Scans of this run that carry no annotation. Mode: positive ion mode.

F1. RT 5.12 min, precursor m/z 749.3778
129.0520 : 7
129.1018 : 5
136.0805 : 3
252.1749 : 3
386.1652 : 3
519.2547 : 7
536.2630 : 10
537.2708 : 3
580.2603 : 16
581.2568 : 7
651.4063 : 100
652.4105 : 43
653.4124 : 11
746.2664 : 3

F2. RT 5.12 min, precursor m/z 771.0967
84.0823 : 51
129.1015 : 100
169.0983 : 51
244.0984 : 44
295.1406 : 46
499.2830 : 48
559.2776 : 39
691.3801 : 41

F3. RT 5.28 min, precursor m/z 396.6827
91.0548 : 13
98.0066 : 100
98.0602 : 15
116.0176 : 28
127.0516 : 50
131.0872 : 28
140.0535 : 95
171.0957 : 34
252.1752 : 28
260.1068 : 18
303.1269 : 15
361.1950 : 21
362.1927 : 12
378.2179 : 15

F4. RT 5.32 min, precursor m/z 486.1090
281.2253 : 3
400.0398 : 10
442.1165 : 8
486.1104 : 100

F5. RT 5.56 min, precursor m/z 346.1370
136.9219 : 100
138.9176 : 6
154.9327 : 36
172.9417 : 10
190.9547 : 4
261.1750 : 3
305.1100 : 4
323.1198 : 4
344.0474 : 2

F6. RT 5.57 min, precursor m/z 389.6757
98.0066 : 6
104.0104 : 5
136.9220 : 100
138.9188 : 5
154.9328 : 40
172.9426 : 10
215.1794 : 6
305.1107 : 16
309.2607 : 5
323.1178 : 11
325.2542 : 7
341.1330 : 9
353.2487 : 5
355.2625 : 6

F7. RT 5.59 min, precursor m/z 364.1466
113.9641 : 3
136.9215 : 7
242.0592 : 3
273.0374 : 7
300.0620 : 4
302.0538 : 2
316.0568 : 8
318.0478 : 2
323.1199 : 3
344.0501 : 100
345.0518 : 24
346.0465 : 32
347.0499 : 9
362.0603 : 42

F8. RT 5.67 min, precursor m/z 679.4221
411.2514 : 100
412.2548 : 26
413.2661 : 30
414.2698 : 8

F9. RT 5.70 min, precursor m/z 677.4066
309.2594 : 4
355.2642 : 6
373.2741 : 8
374.2776 : 2
391.2858 : 6
411.2518 : 100
412.2551 : 26
413.2669 : 58
414.2703 : 14
593.2476 : 3

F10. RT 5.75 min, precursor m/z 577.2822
142.9391 : 21
311.1267 : 100
312.1306 : 14
313.1248 : 6

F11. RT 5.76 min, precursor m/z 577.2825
133.0865 : 2
142.9391 : 24
311.1271 : 100
312.1303 : 14
313.1238 : 5

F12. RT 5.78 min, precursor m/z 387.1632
136.9222 : 100
138.9202 : 5
145.1034 : 3
147.1171 : 3
154.9326 : 37
172.9440 : 9
192.8806 : 4
225.1559 : 4
290.8459 : 3
305.1103 : 25
323.1201 : 14
325.2521 : 5
341.1312 : 14
359.0780 : 5

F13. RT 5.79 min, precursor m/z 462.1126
143.0066 : 6
344.0497 : 74
345.0534 : 14
346.0475 : 19
347.0455 : 4
360.0455 : 17
362.0601 : 20
364.0575 : 5
378.0539 : 5
444.1010 : 100
445.1043 : 26
446.1078 : 46
447.1115 : 7
462.1115 : 40

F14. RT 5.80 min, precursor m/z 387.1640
136.9221 : 100
138.9187 : 5
145.1003 : 4
147.1167 : 3
154.9330 : 44
172.9422 : 9
190.9538 : 4
192.8793 : 5
225.1556 : 4
272.8346 : 5
305.1103 : 36
306.1136 : 5
323.1189 : 17
341.1310 : 10

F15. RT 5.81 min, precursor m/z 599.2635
142.9394 : 15
311.1270 : 100
312.1317 : 16
313.1246 : 8
599.2616 : 5

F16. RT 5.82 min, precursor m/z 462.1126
143.0071 : 10
344.0500 : 100
345.0526 : 19
346.0455 : 29
360.0449 : 30
362.0571 : 24
364.0582 : 9
378.0532 : 11
444.1015 : 100
445.1033 : 27
446.1089 : 69
447.1065 : 9
448.1146 : 8
462.1114 : 46

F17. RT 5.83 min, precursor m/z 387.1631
136.9220 : 100
138.9183 : 6
154.9331 : 42
172.9420 : 9
177.9476 : 2
192.8804 : 4
225.1529 : 3
243.1621 : 5
272.8365 : 3
305.1100 : 32
306.1106 : 3
307.1037 : 3
323.1205 : 17
341.1308 : 10

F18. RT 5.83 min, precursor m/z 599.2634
142.9388 : 12
311.1270 : 100
312.1308 : 16
313.1273 : 8
599.2639 : 8

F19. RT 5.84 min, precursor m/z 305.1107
121.0627 : 3
136.9222 : 100
138.9169 : 3
154.9331 : 28
172.9433 : 14
190.9546 : 3
223.1375 : 3
225.1526 : 3
243.1674 : 2
285.3034 : 3
302.3094 : 3
303.3084 : 9

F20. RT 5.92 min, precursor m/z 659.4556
195.1386 : 5
215.1795 : 6
221.1548 : 4
243.2114 : 3
247.1699 : 4
254.2122 : 14
261.1864 : 3
275.2011 : 3
321.2583 : 4
339.2689 : 8
355.2634 : 4
357.2793 : 100
358.2825 : 28
359.2859 : 4

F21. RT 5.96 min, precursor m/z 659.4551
135.1170 : 4
175.1487 : 4
215.1803 : 6
221.1540 : 5
247.1698 : 6
321.2590 : 5
337.2543 : 7
339.2687 : 8
355.2635 : 19
356.2665 : 4
357.2794 : 100
358.2829 : 27
359.2877 : 3
373.2738 : 7

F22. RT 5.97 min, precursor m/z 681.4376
293.2213 : 2
413.2673 : 14
414.2716 : 4
415.2828 : 100
416.2863 : 27
417.2884 : 4
433.2935 : 4

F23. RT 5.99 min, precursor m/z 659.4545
149.1336 : 4
195.1379 : 5
215.1797 : 6
221.1517 : 4
243.2118 : 4
247.1705 : 4
311.1277 : 4
337.2549 : 6
339.2697 : 11
355.2633 : 10
356.2667 : 4
357.2797 : 100
358.2820 : 28
359.2856 : 5

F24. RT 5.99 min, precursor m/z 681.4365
293.2188 : 2
413.2667 : 14
414.2695 : 3
415.2824 : 100
416.2865 : 32
417.2901 : 4
433.2919 : 4

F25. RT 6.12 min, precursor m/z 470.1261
89.0625 : 1
133.0900 : 1
177.1158 : 1
299.2669 : 1
344.0569 : 1
356.0272 : 1
362.0688 : 1
384.0513 : 6
385.0565 : 2
386.0436 : 2
426.1349 : 6
427.1418 : 2
428.1334 : 2
470.1257 : 100

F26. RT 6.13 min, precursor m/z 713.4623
133.0890 : 1
713.4615 : 100

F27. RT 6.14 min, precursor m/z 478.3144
89.0658 : 11
133.0952 : 13
147.0903 : 9
177.1237 : 5
191.1194 : 4
261.1485 : 4
305.1769 : 6
349.2070 : 6
393.2350 : 7
437.2636 : 8
451.2582 : 5
475.3042 : 6
475.8065 : 5
478.3127 : 100

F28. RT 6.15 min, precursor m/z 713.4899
89.0663 : 1
133.0944 : 2
177.1246 : 1
566.3727 : 1
566.8724 : 1
713.4898 : 100

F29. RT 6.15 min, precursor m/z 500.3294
89.0659 : 13
133.0947 : 16
147.0903 : 9
177.1237 : 7
191.1193 : 5
305.1771 : 4
349.2061 : 5
393.2348 : 5
437.2646 : 7
481.2925 : 6
495.2875 : 5
497.3188 : 7
497.8215 : 5
500.3274 : 100

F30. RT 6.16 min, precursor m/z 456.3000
89.0659 : 35
133.0948 : 40
147.0902 : 41
173.1074 : 11
177.1243 : 11
191.1193 : 22
305.1767 : 9
349.2044 : 7
393.2345 : 10
437.2630 : 7
451.2601 : 7
453.2892 : 14
453.7916 : 11
456.2980 : 100

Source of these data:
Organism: Homo sapiens
MS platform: maXis
Preparation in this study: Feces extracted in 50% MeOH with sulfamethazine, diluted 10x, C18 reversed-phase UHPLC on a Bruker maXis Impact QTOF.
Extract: 50% methanol
Clinical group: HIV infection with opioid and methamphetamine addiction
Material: feces
Treatment: with buffer
Method: C18 RP-UHPLC, Bruker maXis Impact
Dataset: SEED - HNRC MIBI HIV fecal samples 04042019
